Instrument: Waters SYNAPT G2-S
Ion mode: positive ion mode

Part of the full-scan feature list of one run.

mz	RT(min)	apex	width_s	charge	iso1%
614.477	12.78	2.7e2	7	-	-
474.404	12.78	2.4e2	7	-	-
885.712	12.79	4.8e2	4	-	-
761.580	12.79	3.0e2	4	-	-
589.481	12.79	2.9e2	5	-	-
730.936	12.79	2.9e2	4	-	-
685.553	12.79	2.6e2	4	-	-
888.567	12.83	3.9e2	8	-	-
941.689	12.83	3.4e2	8	-	-
241.236	12.83	2.5e2	6	-	-
910.720	12.83	3.7e2	5	-	-
812.541	12.84	4.1e2	8	-	-
329.316	12.84	3.9e2	8	-	-
286.338	12.85	3.9e2	10	-	-
688.522	12.85	3.8e2	2	-	-
744.446	12.85	2.4e2	2	-	-
199.181	12.85	2.3e2	5	-	-
341.093	12.85	5.2e2	5	-	-
457.351	12.85	4.3e2	5	-	-
787.584	12.85	3.8e2	2	1	49
909.554	12.85	3.6e2	9	-	-
630.558	12.85	3.3e2	6	-	-
559.289	12.85	3.1e2	4	-	-
347.314	12.85	2.8e2	5	-	-
369.296	12.85	2.6e2	5	-	-
805.588	12.85	2.4e2	3	-	-
644.495	12.86	3.5e2	3	-	-
942.714	12.86	3.3e2	14	-	-
436.370	12.86	3.3e2	6	-	-
515.262	12.86	2.9e2	10	-	-
599.501	12.86	2.8e2	2	-	-
575.263	12.86	2.5e2	6	-	-
888.576	12.86	3.7e2	1	-	-
627.537	12.86	3.3e2	5	-	-
227.201	12.86	2.5e2	7	-	-
903.725	12.86	2.4e2	7	-	-
601.303	12.86	2.5e2	2	-	-
622.797	12.87	5.3e2	3	-	-
427.390	12.87	3.5e2	2	-	-
957.685	12.87	3.1e2	7	-	-
937.750	12.87	2.7e2	5	-	-
494.392	12.87	2.5e2	6	-	-
732.551	12.87	2.5e2	3	-	-
415.318	12.87	2.4e2	1	-	-
453.398	12.87	4.2e2	1	-	-
465.348	12.87	3.8e2	2	-	-
329.318	12.87	3.1e2	3	-	-
772.614	12.87	2.9e2	17	-	-
590.421	12.87	2.8e2	1	-	-
768.663	12.87	2.7e2	13	-	-
957.712	12.87	2.6e2	3	-	-
372.344	12.87	3.7e2	1	-	-
151.097	12.87	3.5e2	5	-	-
955.751	12.87	3.2e2	7	-	-
371.328	12.87	3.1e2	5	-	-
888.559	12.87	2.8e2	2	-	-
774.595	12.87	2.5e2	2	-	-
787.592	12.88	5.6e2	2	-	-
600.469	12.88	5.6e2	2	-	-
630.554	12.88	4.5e2	11	-	-
384.334	12.88	3.9e2	16	-	-
343.296	12.88	3.4e2	2	-	-
766.533	12.88	3.4e2	11	-	-
1157.800	12.88	3.4e2	9	-	-
227.128	12.88	2.7e2	13	-	-
441.301	12.88	3.8e2	3	-	-
595.360	12.88	3.5e2	7	-	-
827.636	12.88	3.4e2	3	-	-
817.583	12.88	2.5e2	4	-	-
507.366	12.88	2.4e2	3	-	-
400.383	12.89	3.7e2	2	-	-
841.578	12.89	3.5e2	9	-	-
730.932	12.89	3.5e2	6	-	-
341.304	12.89	3.1e2	2	-	-
927.738	12.89	2.9e2	2	-	-
334.337	12.89	2.7e2	3	-	-
325.213	12.89	2.7e2	7	-	-
820.497	12.89	2.6e2	2	-	-
632.566	12.89	4.9e2	3	-	-
441.321	12.89	4.8e2	6	-	-
819.645	12.89	4.2e2	3	-	-
912.721	12.89	4.1e2	3	-	-
663.460	12.89	3.8e2	2	-	-
326.379	12.89	3.7e2	5	-	-
801.584	12.89	3.4e2	1	-	-
783.582	12.89	3.2e2	4	-	-
971.693	12.89	3.0e2	3	-	-
760.579	12.89	3.0e2	8	-	-
367.337	12.89	2.9e2	16	-	-
605.476	12.89	2.6e2	10	-	-
327.234	12.89	3.9e2	2	-	-
512.412	12.89	3.4e2	4	-	-
501.379	12.89	3.3e2	1	-	-
813.587	12.89	3.2e2	2	-	-
792.572	12.89	2.7e2	5	-	-
365.284	12.90	4.1e2	2	-	-
282.279	12.90	3.5e2	5	-	-
614.486	12.90	3.2e2	14	-	-
615.498	12.90	4.7e2	3	-	-
599.504	12.90	4.1e2	1	-	-
663.450	12.90	3.8e2	7	-	-
604.541	12.90	3.5e2	5	-	-
623.293	12.90	3.1e2	7	-	-
601.516	12.90	3.1e2	6	-	-
351.253	12.90	2.5e2	5	-	-
640.623	12.91	4.4e2	5	-	-
955.764	12.91	2.9e2	3	-	-
397.296	12.91	2.5e2	2	-	-
183.194	12.91	2.5e2	4	-	-
793.673	12.91	4.6e2	4	-	-
501.373	12.91	4.1e2	3	-	-
955.719	12.91	3.7e2	1	-	-
886.717	12.91	2.5e2	8	-	-
679.482	12.91	2.4e2	3	-	-
813.549	12.92	3.2e2	2	-	-
497.397	12.92	2.6e2	2	-	-
661.463	12.92	2.5e2	3	-	-
449.372	12.92	3.5e2	7	-	-
479.394	12.92	3.0e2	5	-	-
947.796	12.92	2.4e2	3	-	-
943.716	12.93	4.8e2	3	-	-
465.357	12.93	4.8e2	7	-	-
617.519	12.93	3.2e2	2	-	-
187.144	12.93	3.1e2	5	-	-
474.404	12.93	2.9e2	3	-	-
545.405	12.93	2.7e2	3	-	-
281.248	12.93	2.6e2	5	-	-
929.698	12.93	4.4e2	3	-	-
324.326	12.93	4.4e2	6	-	-
820.597	12.93	3.2e2	2	-	-
776.474	12.93	2.8e2	4	-	-
591.508	12.93	2.8e2	3	-	-
617.507	12.93	2.4e2	4	-	-
840.580	12.93	2.4e2	3	-	-
603.326	12.93	2.3e2	2	-	-
923.688	12.93	5.1e2	2	-	-
634.451	12.93	4.8e2	8	-	-
632.572	12.93	3.9e2	4	-	-
815.562	12.93	2.6e2	2	-	-
817.569	12.94	5.4e2	3	-	-
928.731	12.94	4.9e2	5	-	-
468.390	12.94	3.7e2	6	-	-
347.316	12.94	3.4e2	7	-	-
813.608	12.94	2.7e2	2	-	-
133.066	12.94	4.1e2	5	-	-
598.338	12.94	3.8e2	3	-	-
578.519	12.94	3.7e2	2	-	-
864.522	12.94	3.1e2	3	-	-
926.723	12.94	3.0e2	2	-	-
633.508	12.94	2.5e2	5	-	-
497.425	12.94	2.4e2	2	-	-
953.742	12.95	4.1e2	5	-	-
913.738	12.95	3.6e2	11	-	-
591.496	12.95	3.2e2	2	-	-
304.300	12.95	2.8e2	5	-	-
551.333	12.95	2.6e2	2	-	-
124.088	12.95	4.1e2	25	-	-
502.378	12.95	3.9e2	4	-	-
951.724	12.95	3.7e2	3	-	-
381.253	12.95	3.4e2	4	-	-
343.296	12.95	3.2e2	11	-	-
787.573	12.95	3.0e2	4	-	-
139.124	12.95	2.5e2	3	-	-
468.375	12.95	2.3e2	4	-	-
792.661	12.95	4.8e2	2	-	-
969.724	12.95	3.6e2	2	-	-
945.720	12.95	3.6e2	2	1	75
945.785	12.95	3.2e2	7	1	67
798.630	12.95	3.2e2	1	-	-
413.324	12.95	2.9e2	5	-	-
887.733	12.95	2.7e2	6	-	-
784.575	12.95	2.6e2	3	-	-
944.732	12.95	2.6e2	2	-	-
590.434	12.96	4.7e2	2	-	-
953.723	12.96	3.6e2	2	-	-
551.501	12.96	3.5e2	2	-	-
467.367	12.96	3.3e2	3	-	-
973.688	12.96	3.2e2	2	-	-
541.447	12.96	3.1e2	2	-	-
788.605	12.96	2.5e2	3	-	-
575.262	12.96	2.4e2	5	-	-
363.311	12.97	3.9e2	4	-	-
449.381	12.97	2.8e2	4	-	-
829.580	12.97	2.4e2	3	-	-
771.619	12.97	4.8e2	2	-	-
663.463	12.97	3.2e2	3	-	-
578.529	12.97	3.1e2	4	-	-
827.639	12.97	2.3e2	1	-	-
937.737	12.97	3.5e2	4	-	-
732.445	12.97	3.2e2	4	-	-
930.752	12.97	3.2e2	6	-	-
843.617	12.97	3.2e2	2	-	-
913.750	12.97	3.1e2	3	-	-
956.736	12.97	2.8e2	2	-	-
501.379	12.97	2.7e2	2	-	-
545.397	12.97	2.6e2	3	-	-
519.406	12.97	2.5e2	3	-	-
977.771	12.97	2.4e2	2	-	-
929.709	12.98	5.5e2	2	-	-
393.307	12.98	4.0e2	3	-	-
510.436	12.98	3.8e2	2	-	-
399.246	12.98	3.4e2	2	-	-
843.595	12.98	3.3e2	1	-	-
1157.804	12.98	3.1e2	5	-	-
391.346	12.98	3.0e2	2	-	-
888.564	12.98	3.0e2	5	-	-
776.573	12.98	2.7e2	11	-	-
954.741	12.98	2.7e2	5	-	-
301.289	12.98	2.6e2	2	-	-
503.376	12.98	2.5e2	2	-	-
791.570	12.98	5.0e2	5	-	-
187.147	12.98	4.1e2	2	-	-
689.533	12.98	3.6e2	2	-	-
769.597	12.98	2.9e2	4	-	-
773.527	12.98	2.8e2	7	-	-
329.251	12.99	5.4e2	17	-	-
546.400	12.99	5.1e2	18	1	46
441.322	12.99	4.9e2	2	-	-
790.586	12.99	4.5e2	2	-	-
702.534	12.99	4.3e2	2	-	-
435.369	12.99	3.9e2	18	-	-
512.411	12.99	3.8e2	2	-	-
151.097	12.99	3.4e2	7	-	-
944.719	12.99	3.1e2	3	-	-
367.337	12.99	3.0e2	12	-	-
839.623	12.99	2.9e2	2	-	-
764.639	12.99	2.8e2	3	-	-
162.064	12.99	2.6e2	4	-	-
768.657	12.99	2.5e2	4	-	-
497.394	12.99	2.4e2	4	-	-
474.402	12.99	4.3e2	14	-	-
899.694	12.99	4.3e2	1	-	-
627.537	12.99	3.9e2	4	-	-
926.698	12.99	3.8e2	3	-	-
502.372	12.99	3.5e2	3	-	-
393.296	12.99	2.7e2	2	-	-
940.691	12.99	2.6e2	4	-	-
192.161	12.99	2.3e2	4	-	-
399.328	12.99	5.2e2	1	-	-
415.319	12.99	3.0e2	3	-	-
783.577	12.99	2.7e2	3	-	-
788.597	12.99	2.5e2	3	-	-
820.600	12.99	2.5e2	3	-	-
817.570	13.00	3.2e2	2	-	-
819.631	13.00	3.2e2	3	-	-
491.375	13.00	2.9e2	5	-	-
341.269	13.00	2.8e2	2	-	-
483.368	13.00	2.5e2	3	-	-
791.558	13.01	5.6e2	2	-	-
632.565	13.01	5.2e2	5	-	-
869.719	13.01	4.8e2	2	-	-
910.719	13.01	4.3e2	8	-	-
935.729	13.01	4.3e2	4	-	-
730.932	13.01	3.4e2	9	-	-
912.721	13.01	3.3e2	3	-	-
955.736	13.01	4.3e2	5	-	-
793.676	13.01	4.2e2	9	-	-
666.638	13.01	3.9e2	3	-	-
304.302	13.01	3.1e2	6	-	-
595.359	13.01	2.7e2	3	-	-
140.002	13.01	2.4e2	9	-	-
628.500	13.02	5.3e2	4	-	-
1132.788	13.02	4.8e2	7	-	-
801.590	13.02	3.7e2	3	-	-
589.483	13.02	3.4e2	8	-	-
449.375	13.02	2.9e2	3	-	-
733.557	13.02	2.7e2	2	-	-
840.575	13.02	2.6e2	5	-	-
313.274	13.02	4.7e2	6	-	-
284.295	13.02	4.2e2	3	-	-
688.416	13.02	3.8e2	1	-	-
925.722	13.02	3.6e2	2	-	-
954.709	13.02	3.1e2	2	-	-
591.502	13.02	2.8e2	3	-	-
943.711	13.03	5.4e2	15	-	-
597.342	13.03	5.3e2	1	-	-
632.631	13.03	3.5e2	2	-	-
656.510	13.03	3.3e2	4	-	-
772.616	13.03	3.1e2	3	-	-
280.263	13.03	2.8e2	8	-	-
645.397	13.03	2.8e2	4	-	-
673.527	13.03	2.6e2	2	-	-
341.304	13.03	3.9e2	15	-	-
443.337	13.03	3.6e2	6	-	-
399.253	13.03	3.3e2	4	-	-
603.311	13.03	3.1e2	4	-	-
469.350	13.03	2.6e2	2	-	-
627.532	13.04	3.7e2	5	-	-
373.268	13.04	3.6e2	4	-	-
801.569	13.04	3.6e2	3	-	-
502.377	13.04	3.5e2	4	-	-
354.286	13.04	3.3e2	4	-	-
957.684	13.04	3.2e2	10	-	-
604.538	13.04	4.4e2	8	-	-
629.558	13.04	3.9e2	1	-	-
936.736	13.04	3.9e2	6	-	-
930.725	13.04	5.2e2	3	-	-
672.521	13.04	4.9e2	1	-	-
804.592	13.04	3.5e2	3	-	-
731.432	13.04	2.5e2	5	-	-
954.744	13.05	4.9e2	4	-	-
732.545	13.05	4.5e2	9	-	-
760.570	13.05	4.2e2	5	-	-
601.518	13.05	3.4e2	7	-	-
397.296	13.05	3.3e2	4	-	-
764.630	13.05	3.0e2	3	-	-
183.195	13.05	2.4e2	3	-	-
501.378	13.05	2.3e2	4	-	-
640.621	13.05	4.9e2	10	-	-
944.712	13.05	4.7e2	3	-	-
688.521	13.05	4.7e2	4	-	-
333.279	13.05	4.4e2	7	-	-
381.251	13.05	3.9e2	6	-	-
955.723	13.05	3.3e2	9	-	-
947.798	13.08	4.4e2	4	-	-
945.779	13.08	4.1e2	4	-	-
1034.385	13.08	3.4e2	4	-	-
241.237	13.08	3.1e2	3	-	-
910.731	13.08	3.0e2	5	-	-
630.547	13.08	3.0e2	4	-	-
827.640	13.08	2.8e2	4	-	-
554.463	13.08	2.6e2	6	-	-
502.373	13.09	3.2e2	5	-	-
286.338	13.09	2.9e2	5	-	-
526.431	13.09	2.5e2	4	-	-
339.291	13.09	2.4e2	3	-	-
914.754	13.09	2.4e2	6	-	-
468.384	13.09	5.6e2	3	-	-
657.581	13.09	4.5e2	5	-	-
329.317	13.09	4.1e2	9	-	-
887.728	13.09	2.9e2	5	-	-
923.684	13.09	2.6e2	7	-	-
833.569	13.09	2.6e2	5	-	-
790.547	13.09	5.0e2	2	-	-
956.744	13.09	4.1e2	5	-	-
570.458	13.09	3.6e2	2	-	-
326.378	13.09	3.4e2	1	-	-
817.581	13.09	3.4e2	2	-	-
886.723	13.09	2.6e2	2	-	-
581.541	13.09	2.6e2	7	-	-
931.747	13.09	2.5e2	6	-	-
495.388	13.09	2.4e2	2	-	-
601.473	13.10	5.6e2	3	-	-
580.546	13.10	5.6e2	2	-	-
943.695	13.10	4.6e2	7	-	-
783.573	13.10	4.1e2	4	-	-
935.741	13.10	3.5e2	4	-	-
505.386	13.10	3.3e2	6	-	-
628.536	13.10	3.2e2	5	-	-
928.691	13.10	3.1e2	2	-	-
425.218	13.10	3.0e2	2	-	-
968.718	13.10	2.4e2	1	-	-
813.599	13.10	5.6e2	4	-	-
512.412	13.10	5.0e2	4	-	-
597.331	13.10	4.6e2	4	-	-
540.445	13.10	3.5e2	6	-	-
941.709	13.10	3.4e2	3	-	-
733.549	13.10	3.1e2	4	-	-
743.941	13.10	2.8e2	2	-	-
788.587	13.10	2.8e2	5	-	-
664.455	13.10	2.7e2	2	-	-
775.594	13.10	2.5e2	2	-	-
959.707	13.10	2.5e2	2	-	-
327.237	13.10	2.4e2	4	-	-
945.711	13.10	2.3e2	4	-	-
955.759	13.10	4.1e2	12	-	-
325.215	13.10	3.6e2	2	-	-
807.607	13.10	2.9e2	5	-	-
910.719	13.11	4.7e2	3	-	-
350.256	13.11	4.6e2	2	-	-
584.477	13.11	4.4e2	5	-	-
702.532	13.11	3.6e2	4	-	-
940.698	13.11	2.9e2	2	-	-
955.693	13.11	2.5e2	2	-	-
393.294	13.11	4.9e2	1	-	-
139.124	13.11	3.0e2	9	-	-
491.371	13.11	3.0e2	10	-	-
661.509	13.11	2.9e2	5	-	-
799.551	13.11	2.8e2	8	-	-
413.325	13.11	2.6e2	3	-	-
345.245	13.11	2.5e2	2	-	-
926.707	13.12	5.4e2	8	-	-
383.312	13.12	5.2e2	3	-	-
149.024	13.12	5.0e2	9	-	-
794.679	13.12	4.2e2	3	-	-
791.574	13.12	3.9e2	3	-	-
443.311	13.12	3.5e2	5	-	-
944.719	13.12	3.4e2	8	-	-
812.537	13.12	3.2e2	2	-	-
1157.803	13.12	2.8e2	3	1	105
595.359	13.12	2.6e2	4	-	-
617.513	13.12	5.1e2	6	-	-
663.449	13.12	3.6e2	2	-	-
513.371	13.12	3.3e2	6	-	-
935.728	13.12	3.2e2	2	-	-
371.328	13.12	2.9e2	3	-	-
413.264	13.12	5.0e2	3	-	-
441.322	13.12	5.0e2	8	-	-
170.129	13.12	4.5e2	11	-	-
841.578	13.12	3.2e2	4	-	-
